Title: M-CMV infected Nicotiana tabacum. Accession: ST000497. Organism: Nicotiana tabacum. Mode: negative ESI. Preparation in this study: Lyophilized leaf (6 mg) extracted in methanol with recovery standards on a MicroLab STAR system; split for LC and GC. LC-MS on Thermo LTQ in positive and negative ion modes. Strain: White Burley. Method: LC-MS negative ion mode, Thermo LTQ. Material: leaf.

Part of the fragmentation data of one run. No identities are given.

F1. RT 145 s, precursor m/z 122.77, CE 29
58.88 43
59.75 65
77.75 91
92.91 23
93.94 36
123.00 999

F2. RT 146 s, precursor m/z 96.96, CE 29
52.71 31
96.72 999

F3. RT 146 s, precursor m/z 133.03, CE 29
114.86 10
132.94 999

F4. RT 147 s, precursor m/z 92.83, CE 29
91.68 110
92.69 999

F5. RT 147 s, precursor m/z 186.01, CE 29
89.91 74
90.94 162
91.75 168
92.91 140
93.95 43
109.29 39
110.64 66
111.69 80
113.10 43
115.07 45
115.90 99
116.97 160
121.84 104
122.98 250
123.78 360
125.01 320
128.90 59
134.02 40
134.78 80
135.86 81
140.96 186
141.97 71
146.16 143
146.83 432
147.96 333
148.91 154
154.12 77
154.94 95
155.91 47
165.38 86
166.05 350
166.95 999
168.04 588
169.01 46
173.58 39
186.14 83

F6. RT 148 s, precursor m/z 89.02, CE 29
87.78 219
88.76 999

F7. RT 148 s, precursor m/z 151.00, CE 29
50.85 15
60.86 13
65.96 8
70.69 19
87.81 13
88.74 55
92.85 20
93.90 8
98.84 75
99.98 88
100.83 51
102.97 7
103.90 8
106.83 42
107.86 15
112.85 20
114.84 11
115.97 9
118.83 96
119.85 17
121.91 86
123.09 15
124.06 28
130.89 119
131.87 71
132.80 291
134.08 25
135.72 27
136.79 23
141.00 8
148.01 10
150.86 999

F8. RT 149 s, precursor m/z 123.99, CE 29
61.66 999
79.64 720
91.83 25
92.85 26
103.91 61
104.85 118
123.89 204

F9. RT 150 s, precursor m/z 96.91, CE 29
52.78 36
78.91 1
96.76 999

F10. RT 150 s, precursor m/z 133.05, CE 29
114.90 10
132.85 999

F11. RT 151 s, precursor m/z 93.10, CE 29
91.68 69
92.78 999

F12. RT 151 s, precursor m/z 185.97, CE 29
88.88 37
89.91 92
90.70 155
91.78 208
92.87 163
103.03 40
103.88 48
110.60 54
114.78 44
115.77 133
116.78 86
121.08 35
121.88 176
122.89 121
123.84 307
124.87 172
133.83 35
134.96 121
135.91 65
140.89 185
141.90 45
146.10 127
147.01 380
148.02 434
149.01 127
153.31 43
154.00 74
155.00 116
156.05 63
156.85 37
164.64 32
165.81 365
166.89 999
167.83 450
173.03 36
186.00 58
